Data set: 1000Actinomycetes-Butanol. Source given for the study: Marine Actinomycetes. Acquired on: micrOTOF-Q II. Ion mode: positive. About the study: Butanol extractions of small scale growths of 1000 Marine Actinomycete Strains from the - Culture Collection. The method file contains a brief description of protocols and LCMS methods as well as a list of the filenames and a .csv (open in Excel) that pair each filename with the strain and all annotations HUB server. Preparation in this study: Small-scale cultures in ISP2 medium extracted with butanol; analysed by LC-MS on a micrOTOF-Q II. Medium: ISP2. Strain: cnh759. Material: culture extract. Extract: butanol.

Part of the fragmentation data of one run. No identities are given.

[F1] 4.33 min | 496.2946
BEGIN PEAKS
496.295 1.00
END PEAKS

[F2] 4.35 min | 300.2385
BEGIN PEAKS
300.236 1.00
250.254 0.09
282.225 0.04
251.254 0.02
283.230 0.01
END PEAKS

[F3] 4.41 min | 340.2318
BEGIN PEAKS
322.221 1.00
323.224 0.34
304.212 0.26
266.156 0.17
305.214 0.11
252.145 0.10
182.062 0.07
324.223 0.07
224.109 0.07
340.233 0.06
267.162 0.05
238.130 0.05
264.180 0.04
END PEAKS

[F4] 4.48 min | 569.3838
BEGIN PEAKS
329.177 1.00
279.194 0.86
277.178 0.62
327.162 0.44
569.380 0.40
313.183 0.21
280.197 0.16
330.180 0.15
567.376 0.13
278.182 0.10
328.167 0.07
331.175 0.05
END PEAKS

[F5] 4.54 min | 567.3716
BEGIN PEAKS
277.178 1.00
327.162 0.66
329.174 0.38
279.193 0.37
567.367 0.18
328.168 0.14
278.181 0.14
313.184 0.05
END PEAKS

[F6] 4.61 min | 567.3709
BEGIN PEAKS
277.177 1.00
327.161 0.52
567.369 0.13
278.183 0.12
279.194 0.11
329.172 0.10
328.164 0.09
END PEAKS

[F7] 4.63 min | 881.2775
BEGIN PEAKS
471.106 1.00
473.102 0.61
472.106 0.23
474.103 0.16
172.114 0.08
475.099 0.07
END PEAKS

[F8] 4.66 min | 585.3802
BEGIN PEAKS
585.379 1.00
583.366 0.03
417.187 0.02
401.198 0.01
583.042 0.01
END PEAKS

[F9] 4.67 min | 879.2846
BEGIN PEAKS
471.105 1.00
473.101 0.48
472.105 0.20
474.102 0.10
172.113 0.07
END PEAKS

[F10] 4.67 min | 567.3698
BEGIN PEAKS
277.178 1.00
327.161 0.52
567.369 0.11
328.169 0.11
278.182 0.10
329.172 0.06
279.192 0.06
END PEAKS

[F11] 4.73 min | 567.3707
BEGIN PEAKS
277.178 1.00
327.161 0.68
278.180 0.19
567.369 0.17
328.166 0.15
279.194 0.12
313.183 0.09
564.376 0.08
329.170 0.07
226.951 0.06
563.373 0.05
END PEAKS

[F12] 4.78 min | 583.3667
BEGIN PEAKS
583.365 1.00
415.175 0.02
401.196 0.01
581.366 0.01
277.179 0.01
343.150 0.01
END PEAKS

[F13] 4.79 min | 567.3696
BEGIN PEAKS
277.178 1.00
327.162 0.47
278.180 0.15
567.370 0.13
328.165 0.07
END PEAKS

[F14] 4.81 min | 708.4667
BEGIN PEAKS
708.466 1.00
708.965 0.76
707.485 0.04
END PEAKS

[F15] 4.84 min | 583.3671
BEGIN PEAKS
583.366 1.00
415.175 0.02
416.182 0.01
277.175 0.01
401.191 0.01
581.358 0.01
343.161 0.01
END PEAKS

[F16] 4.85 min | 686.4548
BEGIN PEAKS
686.452 1.00
643.424 0.08
523.464 0.07
549.483 0.06
545.456 0.04
END PEAKS

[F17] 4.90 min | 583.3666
BEGIN PEAKS
583.366 1.00
415.176 0.02
401.197 0.02
277.178 0.01
343.155 0.01
581.370 0.01
416.183 0.01
END PEAKS

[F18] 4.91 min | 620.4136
BEGIN PEAKS
620.412 1.00
618.473 0.02
END PEAKS

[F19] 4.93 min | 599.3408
BEGIN PEAKS
598.400 1.00
598.902 0.61
599.400 0.22
END PEAKS

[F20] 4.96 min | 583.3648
BEGIN PEAKS
583.366 1.00
401.196 0.15
402.198 0.02
415.177 0.01
581.359 0.01
343.162 0.01
403.200 0.01
183.175 0.01
END PEAKS

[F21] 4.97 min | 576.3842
BEGIN PEAKS
576.385 1.00
573.406 0.02
END PEAKS

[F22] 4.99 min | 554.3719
BEGIN PEAKS
554.372 1.00
551.630 0.01
550.614 0.01
313.182 0.01
END PEAKS

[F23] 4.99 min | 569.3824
BEGIN PEAKS
277.178 1.00
327.163 0.30
278.183 0.17
567.372 0.10
328.165 0.10
313.181 0.10
279.192 0.07
532.367 0.06
532.867 0.06
569.381 0.05
226.950 0.04
END PEAKS

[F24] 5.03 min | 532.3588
BEGIN PEAKS
532.358 1.00
529.349 0.02
END PEAKS

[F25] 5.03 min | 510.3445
BEGIN PEAKS
510.344 1.00
509.469 0.04
END PEAKS

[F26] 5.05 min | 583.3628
BEGIN PEAKS
583.365 1.00
401.196 0.49
402.199 0.13
481.279 0.07
403.199 0.04
482.283 0.03
347.173 0.02
END PEAKS

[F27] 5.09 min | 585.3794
BEGIN PEAKS
585.378 1.00
583.366 0.12
401.196 0.10
582.901 0.07
582.405 0.04
402.196 0.02
403.194 0.01
417.191 0.01
END PEAKS

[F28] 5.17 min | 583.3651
BEGIN PEAKS
583.365 1.00
401.193 0.07
581.370 0.04
513.370 0.03
402.197 0.02
END PEAKS

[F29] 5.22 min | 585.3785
BEGIN PEAKS
585.382 1.00
583.365 0.12
401.200 0.04
417.193 0.01
582.388 0.01
END PEAKS

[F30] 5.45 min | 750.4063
BEGIN PEAKS
709.382 1.00
711.381 0.55
710.381 0.49
712.380 0.15
693.349 0.12
694.346 0.05
695.352 0.04
END PEAKS

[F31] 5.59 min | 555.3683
BEGIN PEAKS
555.367 1.00
313.187 0.03
END PEAKS

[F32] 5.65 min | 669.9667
BEGIN PEAKS
669.969 1.00
668.452 0.07
END PEAKS

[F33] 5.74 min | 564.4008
BEGIN PEAKS
563.374 1.00
564.384 0.31
END PEAKS

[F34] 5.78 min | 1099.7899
BEGIN PEAKS
553.392 1.00
313.184 0.30
554.393 0.26
569.372 0.09
555.392 0.08
314.187 0.06
END PEAKS

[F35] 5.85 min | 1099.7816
BEGIN PEAKS
553.391 1.00
313.183 0.28
554.394 0.25
555.394 0.08
569.373 0.07
314.186 0.05
END PEAKS

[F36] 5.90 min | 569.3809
BEGIN PEAKS
569.384 1.00
226.953 0.05
END PEAKS

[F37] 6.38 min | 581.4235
BEGIN PEAKS
581.420 1.00
341.213 0.71
313.184 0.61
342.214 0.13
314.184 0.13
315.176 0.06
263.200 0.04
291.233 0.04
343.213 0.04
END PEAKS

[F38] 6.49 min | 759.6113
BEGIN PEAKS
759.609 1.00
756.536 0.16
757.533 0.14
757.029 0.13
758.031 0.05
END PEAKS

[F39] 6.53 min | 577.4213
BEGIN PEAKS
577.419 1.00
575.411 0.06
342.190 0.06
276.232 0.05
END PEAKS

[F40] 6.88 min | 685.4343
BEGIN PEAKS
685.436 1.00
683.424 0.01
END PEAKS

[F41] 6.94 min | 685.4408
BEGIN PEAKS
685.438 1.00
END PEAKS

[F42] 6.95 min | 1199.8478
BEGIN PEAKS
537.397 1.00
538.400 0.33
685.437 0.25
686.439 0.12
539.396 0.08
END PEAKS

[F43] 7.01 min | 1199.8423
BEGIN PEAKS
537.392 1.00
538.396 0.22
685.431 0.20
686.440 0.12
539.397 0.08
END PEAKS

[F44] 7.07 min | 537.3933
BEGIN PEAKS
537.393 1.00
END PEAKS

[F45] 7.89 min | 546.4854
BEGIN PEAKS
546.484 1.00
545.369 0.02
END PEAKS

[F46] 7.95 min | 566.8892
BEGIN PEAKS
563.376 1.00
226.951 0.89
564.379 0.52
310.314 0.19
END PEAKS

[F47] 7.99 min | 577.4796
BEGIN PEAKS
577.482 1.00
575.418 0.04
END PEAKS

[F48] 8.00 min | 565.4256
BEGIN PEAKS
565.427 1.00
563.377 0.51
226.952 0.20
END PEAKS

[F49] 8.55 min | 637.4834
BEGIN PEAKS
637.484 1.00
313.183 0.54
397.276 0.48
314.187 0.13
398.280 0.10
226.954 0.07
399.276 0.04
347.296 0.03
315.181 0.03
END PEAKS

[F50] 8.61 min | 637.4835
BEGIN PEAKS
637.484 1.00
313.184 0.57
397.276 0.57
398.280 0.16
314.190 0.10
226.952 0.10
399.278 0.06
315.180 0.04
347.297 0.04
283.267 0.03
END PEAKS

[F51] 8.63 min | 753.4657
BEGIN PEAKS
753.466 1.00
585.267 0.03
END PEAKS
